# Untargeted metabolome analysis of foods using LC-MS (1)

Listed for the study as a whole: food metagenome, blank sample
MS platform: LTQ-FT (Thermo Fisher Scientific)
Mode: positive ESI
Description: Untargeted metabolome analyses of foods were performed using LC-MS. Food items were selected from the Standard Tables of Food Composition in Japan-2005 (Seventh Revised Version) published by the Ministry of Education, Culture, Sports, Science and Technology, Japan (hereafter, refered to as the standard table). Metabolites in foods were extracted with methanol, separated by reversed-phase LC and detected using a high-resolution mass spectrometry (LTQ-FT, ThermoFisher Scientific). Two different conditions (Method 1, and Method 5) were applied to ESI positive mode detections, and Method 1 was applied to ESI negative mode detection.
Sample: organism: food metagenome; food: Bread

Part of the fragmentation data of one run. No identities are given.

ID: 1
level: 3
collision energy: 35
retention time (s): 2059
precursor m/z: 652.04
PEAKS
(211.146,5%)
(339.368,3%)
(487.710,5%)
(492.021,12%)
(567.474,5%)
(591.888,6%)
(613.055,100%)
(615.587,14%)
(617.063,7%)
(619.964,53%)
(621.551,6%)
(624.550,5%)

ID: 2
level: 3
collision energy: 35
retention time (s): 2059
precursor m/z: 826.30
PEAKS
(418.646,9%)
(461.645,9%)
(516.736,9%)
(628.523,7%)
(643.594,18%)
(682.119,8%)
(689.548,10%)
(701.985,10%)
(706.925,17%)
(715.960,20%)
(720.482,8%)
(730.397,8%)
(737.641,28%)
(739.866,14%)
(748.873,9%)
(749.509,16%)
(751.685,17%)
(755.669,8%)
(757.275,11%)
(760.964,19%)
(770.012,15%)
(787.549,35%)
(793.404,9%)
(798.918,18%)
(802.509,15%)
(805.029,100%)
(808.783,11%)
(812.484,11%)

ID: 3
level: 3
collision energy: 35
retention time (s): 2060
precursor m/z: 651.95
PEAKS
(339.304,4%)
(420.279,4%)
(491.771,11%)
(492.505,4%)
(541.661,9%)
(612.855,100%)
(613.586,8%)
(614.313,3%)
(619.972,47%)
(624.191,4%)

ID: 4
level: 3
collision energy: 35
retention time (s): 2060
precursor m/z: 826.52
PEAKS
(574.196,91%)
(641.443,28%)
(643.528,30%)
(675.284,34%)
(682.060,84%)
(684.605,24%)
(689.623,36%)
(716.142,16%)
(721.620,36%)
(734.529,62%)
(749.912,84%)
(754.768,71%)
(758.641,17%)
(760.989,32%)
(761.701,42%)
(762.396,16%)
(771.783,18%)
(779.081,17%)
(787.413,98%)
(788.137,40%)
(788.810,99%)
(793.016,24%)
(794.342,25%)
(799.086,68%)
(804.617,96%)
(805.319,100%)
(814.863,37%)
(815.730,63%)

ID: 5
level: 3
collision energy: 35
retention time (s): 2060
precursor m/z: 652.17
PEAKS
(370.502,4%)
(420.521,4%)
(487.561,5%)
(492.059,8%)
(494.232,4%)
(567.672,5%)
(590.127,4%)
(613.166,96%)
(614.323,10%)
(620.009,100%)
(620.929,6%)

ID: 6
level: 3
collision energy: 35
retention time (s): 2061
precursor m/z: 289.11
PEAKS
(171.123,5%)
(189.081,100%)
(271.084,38%)

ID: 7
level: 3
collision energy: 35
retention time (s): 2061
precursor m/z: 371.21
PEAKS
(175.074,10%)
(176.142,3%)
(221.177,3%)
(231.009,6%)
(232.308,3%)
(253.198,90%)
(271.171,100%)
(272.197,12%)
(312.419,15%)
(343.319,14%)
(353.261,18%)

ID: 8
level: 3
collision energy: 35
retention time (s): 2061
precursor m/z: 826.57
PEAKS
(643.429,25%)
(644.647,22%)
(689.780,35%)
(698.704,13%)
(707.463,15%)
(712.776,24%)
(740.069,23%)
(741.815,12%)
(752.363,25%)
(754.892,19%)
(756.732,13%)
(757.592,13%)
(758.520,19%)
(759.785,18%)
(761.920,24%)
(768.401,19%)
(770.183,69%)
(778.944,29%)
(785.784,13%)
(787.154,46%)
(788.360,25%)
(793.982,30%)
(798.952,20%)
(805.036,100%)
(805.661,20%)
(811.463,57%)
(814.716,64%)
(816.767,72%)

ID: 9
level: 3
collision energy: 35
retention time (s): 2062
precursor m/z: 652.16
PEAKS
(411.317,3%)
(487.466,8%)
(491.961,14%)
(541.583,10%)
(563.112,5%)
(596.961,9%)
(608.723,9%)
(613.119,100%)
(614.233,8%)
(615.990,11%)
(620.126,60%)
(624.688,4%)
(632.703,4%)
(634.449,9%)

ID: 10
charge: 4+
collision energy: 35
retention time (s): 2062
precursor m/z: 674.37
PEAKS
(491.919,4%)
(536.365,5%)
(613.078,20%)
(619.975,27%)
(644.728,5%)
(647.339,5%)
(648.198,6%)
(652.015,83%)
(656.223,7%)
(658.401,5%)
(659.470,8%)
(660.476,8%)
(665.341,5%)
(756.352,30%)
(787.627,7%)
(805.033,5%)
(812.092,15%)
(826.398,100%)
(868.969,13%)
(1918.473,49%)
(1943.308,9%)
(1970.160,40%)
(1980.212,12%)
(1985.632,26%)
(1986.731,18%)
(1991.271,5%)
(1997.025,33%)
(1999.414,12%)

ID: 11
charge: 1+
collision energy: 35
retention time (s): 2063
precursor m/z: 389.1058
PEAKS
(271.085,15%)
(289.098,100%)
(371.173,36%)

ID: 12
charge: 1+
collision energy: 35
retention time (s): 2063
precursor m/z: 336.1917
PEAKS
(219.132,3%)
(247.010,100%)
